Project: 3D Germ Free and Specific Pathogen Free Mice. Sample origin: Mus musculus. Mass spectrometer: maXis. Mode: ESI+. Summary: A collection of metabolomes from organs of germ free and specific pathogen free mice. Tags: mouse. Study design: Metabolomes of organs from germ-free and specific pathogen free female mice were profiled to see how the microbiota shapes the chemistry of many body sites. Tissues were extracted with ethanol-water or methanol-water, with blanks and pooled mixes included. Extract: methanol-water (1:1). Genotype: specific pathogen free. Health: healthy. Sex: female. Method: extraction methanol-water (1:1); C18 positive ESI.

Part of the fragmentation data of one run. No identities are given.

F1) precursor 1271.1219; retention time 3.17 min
# Peak m/z, rel_int
350.1156, 10000
351.1252, 2192
160.0413, 1322
1003.8834, 949
923.0372, 927
193.0503, 847
921.9951, 734
711.9580, 723
372.1694, 701
302.1645, 678

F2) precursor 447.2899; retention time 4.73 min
# Peak m/z, rel_int
447.2919, 10000
280.9937, 1584
102.0931, 1512
303.1394, 1466
169.0827, 1418
183.9861, 1371
292.1281, 1371
110.0683, 1324
329.9847, 1300
195.0016, 1277

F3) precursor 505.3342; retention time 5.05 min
# Peak m/z, rel_int
505.3320, 10000
489.2362, 1321
312.0962, 1151
385.1505, 1151
239.0223, 1132
222.1397, 1038
408.1657, 1038
172.9012, 1019
104.0609, 1000
168.8580, 1000

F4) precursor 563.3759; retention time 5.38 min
# Peak m/z, rel_int
563.3783, 10000
276.9203, 1193
142.0038, 1160
96.9202, 1097
303.1751, 1065
390.8947, 1049
263.0367, 1017
258.0187, 1002
159.1448, 986
153.0110, 970

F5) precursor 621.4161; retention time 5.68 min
# Peak m/z, rel_int
621.4154, 10000
505.7821, 1781
80.9438, 1553
347.0448, 1506
372.1306, 1506
332.0424, 1461
440.1747, 1461
413.1765, 1346
454.3289, 1346
471.3014, 1346

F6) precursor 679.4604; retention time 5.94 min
# Peak m/z, rel_int
679.4626, 10000
368.9169, 1148
584.9494, 1109
547.0456, 1070
618.1530, 1070
336.1996, 1050
378.1488, 1050
120.0820, 1012
292.0536, 992
431.1139, 934

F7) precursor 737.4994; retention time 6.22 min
# Peak m/z, rel_int
737.4996, 10000
437.1898, 4402
438.1895, 1527
394.9056, 1482
512.0515, 1438
324.1250, 1327
637.1160, 1283
668.9744, 1283
678.8979, 1283
451.1737, 1239

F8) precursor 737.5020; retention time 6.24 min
# Peak m/z, rel_int
737.5015, 10000
437.1917, 2896
438.2053, 2444
336.9434, 1165
723.8188, 1133
675.1379, 1116
437.2523, 1052
151.0062, 922
539.1747, 906
397.0259, 890

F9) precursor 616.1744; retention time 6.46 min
# Peak m/z, rel_int
616.1758, 10000
527.2125, 6030
614.2380, 2917
557.1616, 1846
509.1998, 1781
169.8046, 1609
325.1888, 1373
142.9551, 1331
337.0928, 1309
317.1025, 1288

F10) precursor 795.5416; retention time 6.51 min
# Peak m/z, rel_int
795.5387, 10000
107.9720, 1571
521.3048, 1548
175.1352, 1501
211.1521, 1409
358.0061, 1409
354.3932, 1385
370.7131, 1385
674.1407, 1385
315.0844, 1362

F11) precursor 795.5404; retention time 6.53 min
# Peak m/z, rel_int
795.5411, 10000
437.1981, 2737
233.1761, 1349
270.0985, 1252
616.6606, 1233
184.0733, 1214
774.5586, 1137
532.1582, 1118
217.0962, 1079
371.0347, 1060

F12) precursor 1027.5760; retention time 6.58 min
# Peak m/z, rel_int
526.2931, 10000
502.2924, 6929
527.2991, 4045
503.2952, 2251
361.2757, 1937
385.2708, 1692
484.2812, 1639
524.2674, 1625
509.2884, 1364
504.2986, 1185

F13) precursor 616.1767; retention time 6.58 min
# Peak m/z, rel_int
616.1760, 10000
557.1608, 4702
558.1583, 4055
503.1935, 3215
559.1635, 2568
614.1742, 2406
184.0697, 2108
436.2723, 1810
244.9472, 1757
552.9993, 1649

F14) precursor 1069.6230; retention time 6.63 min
# Peak m/z, rel_int
544.3377, 10000
568.3416, 6177
566.3229, 5229
545.3403, 4709
590.3163, 1989
570.3411, 1796
548.2676, 1719
105.1099, 1603
494.5089, 1274
1001.3843, 1274

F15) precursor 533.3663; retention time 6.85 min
# Peak m/z, rel_int
533.3685, 10000
485.2589, 1791
432.6834, 1343
485.1203, 1259
281.9643, 1172
95.0795, 1151
465.1550, 1109
143.0859, 1088
460.2556, 1088
249.1397, 1066

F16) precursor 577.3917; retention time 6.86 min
# Peak m/z, rel_int
577.3932, 10000
518.3114, 5405
104.1048, 3169
184.0724, 2617
389.2951, 2413
149.1456, 2296
459.2511, 2239
133.0990, 2122
95.0834, 1976
283.2609, 1919

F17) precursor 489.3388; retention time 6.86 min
# Peak m/z, rel_int
489.3378, 10000
419.1753, 1750
250.8747, 984
387.1502, 955
371.1574, 854
194.1088, 839
384.1560, 839
446.3018, 839
438.1754, 796
274.9619, 767

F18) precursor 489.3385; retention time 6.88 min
# Peak m/z, rel_int
489.3355, 10000
419.1752, 1871
401.1636, 1582
371.1690, 1207
348.1049, 1003
388.0151, 952
289.1459, 901
369.1611, 884
438.1902, 833
291.9175, 800

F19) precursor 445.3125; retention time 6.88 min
# Peak m/z, rel_int
445.3121, 10000
86.0954, 1204
299.8777, 1087
226.9501, 970
401.6696, 936
88.9481, 903
340.3160, 886
149.0097, 870
145.0161, 836
237.0441, 753

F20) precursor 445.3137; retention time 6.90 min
# Peak m/z, rel_int
445.3138, 10000
147.1206, 1437
197.1198, 1355
273.1718, 1273
216.9030, 1191
345.1479, 1150
387.1346, 1088
160.1141, 1006
162.0302, 1006
332.2237, 986

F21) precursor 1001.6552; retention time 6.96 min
# Peak m/z, rel_int
522.3541, 10000
523.3611, 2366
104.1068, 1705
544.3317, 1675
443.2958, 937
484.0089, 937
524.3744, 829
513.2352, 799
285.7084, 784
322.2596, 722

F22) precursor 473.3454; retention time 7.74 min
# Peak m/z, rel_int
473.3460, 10000
140.0633, 1641
254.2552, 1481
364.1751, 1481
247.2047, 1412
406.2245, 1276
124.0904, 1207
96.9554, 1161
113.0329, 1139
411.1875, 1139

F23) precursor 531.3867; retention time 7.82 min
# Peak m/z, rel_int
531.3872, 10000
245.1586, 1068
89.0044, 1000
415.2768, 1000
315.1695, 949
164.9316, 932
336.9837, 916
201.0071, 898
283.2778, 898
143.0337, 881

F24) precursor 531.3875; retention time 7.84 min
# Peak m/z, rel_int
531.3863, 10000
209.0651, 1197
529.4572, 1164
333.2141, 967
186.8665, 951
113.1346, 934
115.0177, 901
169.0235, 885
499.3038, 885
117.0863, 836

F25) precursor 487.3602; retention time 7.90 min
# Peak m/z, rel_int
487.3598, 10000
207.0952, 830
164.9190, 816
453.1444, 762
321.2440, 735
365.1358, 735
176.0655, 707
118.0714, 694
309.1991, 694
353.1977, 653

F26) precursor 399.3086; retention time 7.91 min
# Peak m/z, rel_int
399.3066, 10000
109.1009, 1699
107.0900, 1484
84.1004, 1289
311.2438, 1270
164.9292, 1230
143.0077, 1172
297.1684, 1094
341.0174, 1055
326.9267, 1035

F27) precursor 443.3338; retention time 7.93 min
# Peak m/z, rel_int
443.3343, 10000
107.0818, 787
400.2455, 729
335.1294, 695
209.0221, 671
106.0804, 648
345.3075, 625
227.1184, 613
359.3399, 567
149.1363, 521

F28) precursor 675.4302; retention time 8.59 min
# Peak m/z, rel_int
349.2111, 10000
350.2145, 5010
373.2025, 2329
350.2595, 1294
334.2451, 1220
350.3041, 1165
379.2861, 1091
255.0481, 1072
450.5029, 1072
186.0900, 1053

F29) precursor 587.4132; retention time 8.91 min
# Peak m/z, rel_int
587.4148, 10000
185.0798, 1465
440.9386, 1339
194.0092, 1318
409.2627, 1298
500.3342, 1298
128.8811, 1213
203.0866, 1088
239.0468, 1088
164.9315, 1046

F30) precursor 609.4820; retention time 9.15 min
# Peak m/z, rel_int
327.2282, 10000
328.2301, 4346
607.3232, 1066
329.2303, 1041
353.2684, 908
326.2009, 811
477.3067, 811
162.9083, 690
529.4019, 678
582.3900, 666

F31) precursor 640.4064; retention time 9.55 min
# Peak m/z, rel_int
640.4089, 10000
87.0413, 2034
200.1241, 1854
319.2085, 1329
622.7272, 1074
480.8257, 1036
229.1424, 1010
275.1595, 1010
316.2110, 959
457.2890, 946

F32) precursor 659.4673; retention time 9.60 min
# Peak m/z, rel_int
659.4686, 10000
551.3250, 9385
495.2684, 6880
439.2024, 2312
607.3929, 2139
656.5594, 2023
88.0467, 1310
349.1589, 1310
633.5885, 1252
345.9533, 1214

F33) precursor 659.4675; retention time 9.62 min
# Peak m/z, rel_int
659.4687, 10000
551.3231, 8052
495.2662, 6035
607.3915, 3696
383.2093, 1517
334.9680, 1428
608.3932, 1339
381.3631, 1125
552.3349, 1125
383.1353, 1071

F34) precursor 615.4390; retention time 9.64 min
# Peak m/z, rel_int
615.4433, 10000
312.3027, 1505
611.9056, 1411
89.0567, 1019
95.0813, 988
119.0840, 988
207.2147, 972
569.2567, 972
228.8944, 925
475.3705, 909

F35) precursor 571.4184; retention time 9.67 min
# Peak m/z, rel_int
571.4181, 10000
569.3221, 1276
569.5232, 1053
115.0537, 1005
189.1120, 973
412.9464, 909
239.9481, 893
168.1431, 877
237.0716, 877
377.2252, 845

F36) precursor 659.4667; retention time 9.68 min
# Peak m/z, rel_int
495.2661, 10000
607.3922, 4685
551.3276, 4053
439.2034, 2003
659.4637, 1833
87.0442, 1094
182.9038, 1002
552.1995, 986
218.9160, 955
301.2217, 955

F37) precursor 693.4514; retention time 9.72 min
# Peak m/z, rel_int
693.4501, 10000
691.4592, 3472
437.2163, 1311
483.3702, 1182
551.3373, 1182
206.8973, 937
482.3394, 922
566.4955, 922
659.3226, 894
690.4391, 879

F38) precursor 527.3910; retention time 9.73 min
# Peak m/z, rel_int
527.3855, 10000
155.0609, 1503
243.1176, 1482
242.8433, 1438
183.0462, 1372
245.1364, 1285
146.9542, 1263
479.2447, 1263
489.4090, 1220
272.9153, 1198

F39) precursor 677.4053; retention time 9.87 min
# Peak m/z, rel_int
551.3303, 10000
495.2638, 7944
607.3932, 6523
663.4558, 4165
552.3325, 2213
664.4563, 2035
439.2050, 1764
496.2633, 1399
677.4047, 1075
284.8122, 825

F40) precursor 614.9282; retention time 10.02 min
# Peak m/z, rel_int
612.3850, 10000
206.1376, 7705
611.8744, 6973
157.1208, 6699
508.6788, 6606
613.3924, 6606
235.2143, 6421
293.7101, 6328
430.3050, 6240
291.2108, 6055

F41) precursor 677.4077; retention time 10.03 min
# Peak m/z, rel_int
495.2658, 10000
607.3878, 8853
551.3293, 8105
663.4516, 7026
677.4103, 2886
664.4578, 2467
552.3373, 2246
439.2049, 1498
107.1001, 1476
265.1266, 1432

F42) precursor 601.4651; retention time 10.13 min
# Peak m/z, rel_int
601.4626, 10000
84.0784, 1443
80.9492, 1423
349.2183, 1307
206.9432, 1212
598.4053, 1212
558.3544, 1173
586.6280, 1173
160.0411, 1154
256.8256, 1154

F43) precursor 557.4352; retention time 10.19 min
# Peak m/z, rel_int
557.4391, 10000
443.2322, 1544
489.0459, 1520
346.8073, 1497
457.2990, 1331
285.8053, 1306
468.0740, 1235
181.0772, 1212
266.1985, 1140
536.3661, 1140

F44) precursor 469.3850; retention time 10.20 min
# Peak m/z, rel_int
469.3848, 10000
137.1379, 922
162.9056, 922
383.4200, 896
95.0854, 792
383.3227, 792
466.5408, 766
123.1179, 728
314.1361, 728
329.1619, 728

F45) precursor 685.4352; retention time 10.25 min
# Peak m/z, rel_int
685.4359, 10000
190.9037, 1206
683.3603, 985
683.4487, 985
95.0855, 970
175.1329, 970
283.2679, 941
239.1393, 897
683.4850, 897
495.1459, 883

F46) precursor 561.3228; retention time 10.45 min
# Peak m/z, rel_int
559.3808, 10000
559.5171, 7998
561.3220, 7334
184.8903, 2849
282.2770, 2333
342.7733, 2303
548.1472, 2181
226.2826, 2152
255.1144, 2000
242.7613, 1879

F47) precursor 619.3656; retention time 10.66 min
# Peak m/z, rel_int
619.3671, 10000
184.8877, 2588
617.5920, 2042
617.3983, 1876
617.4852, 1805
453.0798, 1592
537.2972, 1592
284.9561, 1544
120.9876, 1520
377.3177, 1472

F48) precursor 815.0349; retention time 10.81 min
# Peak m/z, rel_int
815.0324, 10000
261.1716, 3123
258.1673, 2925
412.9582, 2491
200.1186, 2426
219.9228, 2325
388.2419, 2159
87.0413, 2126
553.3534, 2126
99.0767, 2059

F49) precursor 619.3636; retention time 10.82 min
# Peak m/z, rel_int
619.3641, 10000
559.5162, 3792
616.5851, 3196
576.5223, 1818
176.0637, 1766
389.2491, 1688
579.0548, 1637
181.0908, 1559
447.3855, 1559
582.3505, 1559

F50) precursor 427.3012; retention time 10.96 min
# Peak m/z, rel_int
427.3000, 10000
134.9813, 1210
256.9622, 1210
371.1635, 1210
252.8775, 1141
164.0847, 1073
184.9118, 937
367.3256, 937
249.9651, 920
190.9009, 886

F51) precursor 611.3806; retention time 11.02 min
# Peak m/z, rel_int
553.3907, 10000
554.3945, 4905
611.3785, 3069
565.5699, 2932
313.1774, 2849
566.5664, 2795
145.0903, 2164
609.5018, 2109
190.8985, 1891
382.9803, 1863

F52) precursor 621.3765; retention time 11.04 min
# Peak m/z, rel_int
619.3633, 10000
553.3842, 9951
313.1790, 9829
315.1726, 2573
371.1649, 2328
619.4349, 2157
263.1994, 2108
556.3972, 1960
555.3936, 1936
560.5234, 1912

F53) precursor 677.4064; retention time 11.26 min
# Peak m/z, rel_int
677.4042, 10000
514.9701, 1918
216.9220, 1873
175.0431, 1758
259.1307, 1666
608.9790, 1644
327.6955, 1553
261.1505, 1461
242.8545, 1438
675.4368, 1416

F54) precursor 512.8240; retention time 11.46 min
# Peak m/z, rel_int
216.9180, 10000
287.1775, 8257
318.7973, 7891
158.9582, 7612
282.3019, 6328
453.7834, 6147
190.8988, 5962
209.8908, 5503
256.2593, 5503
271.1128, 5503

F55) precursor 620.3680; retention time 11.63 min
# Peak m/z, rel_int
620.3728, 10000
148.9808, 7960
216.9183, 7314
299.0043, 5925
225.0796, 5833
133.9950, 5556
164.0266, 5461
617.4172, 5461
316.7774, 5369
259.1266, 5277

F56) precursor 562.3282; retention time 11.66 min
# Peak m/z, rel_int
559.5141, 10000
560.5199, 4246
559.3800, 3794
226.9516, 3215
560.3760, 2964
330.8412, 2612
299.3062, 2286
562.3310, 2261
426.9799, 1985
560.1043, 1935

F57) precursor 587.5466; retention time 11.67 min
# Peak m/z, rel_int
587.5454, 10000
227.1297, 2391
117.0925, 1522
378.1445, 1414
569.4613, 1414
247.0574, 1348
163.0020, 1305
242.2816, 1305
140.9043, 1261
256.9052, 1261

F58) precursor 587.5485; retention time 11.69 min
# Peak m/z, rel_int
587.5497, 10000
87.0424, 1683
268.9988, 1440
148.9782, 1400
360.9575, 1318
312.8831, 1278
90.9787, 1257
208.9021, 1177
162.9961, 1156
162.0492, 1136

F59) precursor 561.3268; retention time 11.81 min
# Peak m/z, rel_int
559.5123, 10000
561.3230, 9912
559.3766, 6001
190.9123, 1578
245.1336, 1555
80.9475, 1444
242.8545, 1444
163.0021, 1355
90.9768, 1245
458.2996, 1222

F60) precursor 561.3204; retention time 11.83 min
# Peak m/z, rel_int
559.5172, 10000
561.3196, 4639
559.3778, 4070
90.9784, 1608
457.2761, 1373
271.1150, 1190
515.3069, 1172
158.9632, 1156
378.9521, 1139
559.2178, 1122
